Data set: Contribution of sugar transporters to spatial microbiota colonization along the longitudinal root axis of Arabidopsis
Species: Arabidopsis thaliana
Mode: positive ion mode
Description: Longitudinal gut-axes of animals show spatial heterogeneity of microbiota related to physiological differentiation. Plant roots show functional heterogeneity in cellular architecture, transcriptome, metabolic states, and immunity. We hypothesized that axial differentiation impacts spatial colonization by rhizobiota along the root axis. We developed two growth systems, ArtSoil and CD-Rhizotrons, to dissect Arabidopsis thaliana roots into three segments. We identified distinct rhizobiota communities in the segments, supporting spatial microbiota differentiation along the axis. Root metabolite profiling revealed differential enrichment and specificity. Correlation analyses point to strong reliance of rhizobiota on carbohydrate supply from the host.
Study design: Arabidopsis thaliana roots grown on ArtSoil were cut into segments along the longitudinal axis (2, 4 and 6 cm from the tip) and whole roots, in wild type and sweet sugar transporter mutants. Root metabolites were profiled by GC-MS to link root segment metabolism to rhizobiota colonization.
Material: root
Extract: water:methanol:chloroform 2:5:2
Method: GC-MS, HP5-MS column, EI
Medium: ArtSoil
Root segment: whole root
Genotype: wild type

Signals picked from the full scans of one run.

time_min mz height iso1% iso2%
22.52 227.108 4.6e3 - -
22.52 169.074 3.6e3 - -
22.52 218.113 3.3e3 - -
22.52 271.126 3.0e3 25 -
22.52 229.116 3.0e3 - -
22.54 328.040 3.1e3 - -
22.55 119.089 4.1e3 15 -
22.55 343.049 3.1e3 - -
22.56 255.027 3.5e3 - -
22.59 327.039 8.8e3 - -
22.62 264.090 3.4e3 - -
22.62 133.022 7.4e3 - -
22.62 218.108 3.5e3 - -
22.62 328.042 3.3e3 - -
22.62 103.059 2.7e3 - -
22.63 361.181 1.3e4 36 19
22.63 191.095 3.9e3 23 -
22.63 169.074 4.5e3 21 -
22.63 129.068 4.4e3 - -
22.63 271.126 3.2e3 - -
22.63 197.084 3.1e3 - -
22.63 329.044 3.0e3 - -
22.63 403.056 2.9e3 - -
22.63 155.066 7.6e3 - -
22.63 243.130 3.6e3 28 -
22.64 130.070 7.8e3 - -
22.64 156.072 5.2e3 - -
22.64 207.165 2.9e3 - -
22.64 117.041 2.7e3 - -
22.66 207.168 2.9e3 - -
22.67 193.002 4.1e3 - -
22.68 327.042 8.6e3 - -
22.68 207.165 2.9e3 - -
22.70 193.005 3.7e3 - -
22.72 346.099 3.1e3 - -
22.72 328.040 2.8e3 - -
22.74 248.997 4.8e3 - -
22.75 267.015 9.5e3 - -
22.75 369.134 6.2e3 39 24
22.75 401.003 5.6e3 43 -
22.75 225.053 3.0e3 - -
22.75 403.043 2.9e3 - -
22.75 503.125 1.6e4 51 39
22.75 295.113 1.0e4 32 20
22.75 327.042 9.3e3 - -
22.75 415.053 7.9e3 36 -
22.75 326.980 7.1e3 - -
22.75 343.037 5.7e3 - -
22.75 225.050 3.6e3 27 20
22.75 147.179 3.5e3 14 -
22.76 399.021 2.9e3 33 -
22.76 299.081 2.8e3 - -
22.77 329.040 2.8e3 - -
22.77 195.060 2.7e3 - -
22.78 193.003 4.4e3 - -
22.78 129.074 3.1e3 - -
22.78 403.056 2.7e3 - -
22.79 69.072 3.3e3 - -
22.79 131.039 4.9e3 - -
22.82 197.084 3.0e3 - -
22.84 255.027 3.4e3 - -
22.85 269.050 2.8e3 - -
22.87 470.409 4.4e3 41 13
22.87 193.002 4.3e3 - -
22.88 217.103 5.1e3 - -
22.92 297.144 1.4e4 26 14
22.94 328.042 3.2e3 - -
22.95 193.002 4.1e3 - -
22.95 248.999 4.2e3 - -
22.95 328.040 3.2e3 - -
22.96 343.044 3.5e3 - -
22.98 217.103 5.0e3 - -
22.99 482.411 1.6e4 37 11
22.99 329.041 2.7e3 - -
23.01 329.045 2.7e3 - -
23.03 197.084 3.0e3 - -
23.04 267.018 4.9e3 - -
23.06 207.167 3.0e3 - -
23.07 297.143 4.2e3 - -
23.07 343.048 3.2e3 - -
23.11 403.056 2.9e3 42 -
23.11 328.043 3.1e3 - -
23.13 403.056 2.9e3 - -
23.14 327.038 9.2e3 - -
23.15 255.026 3.5e3 - -
23.16 69.072 7.8e3 12 -
23.16 97.104 6.4e3 - -
23.16 174.144 3.0e3 - -
23.16 214.177 2.7e3 - -
23.16 95.089 2.1e4 12 -
23.16 145.106 2.0e4 - -
23.16 121.105 1.9e4 - -
23.16 81.072 1.7e4 10 -
23.16 119.089 1.6e4 - -
23.16 91.057 1.6e4 - -
23.16 255.219 1.5e4 21 -
23.16 342.339 1.4e4 - -
23.16 133.105 1.3e4 - -
23.16 159.122 1.3e4 - -
23.16 161.137 1.2e4 - -
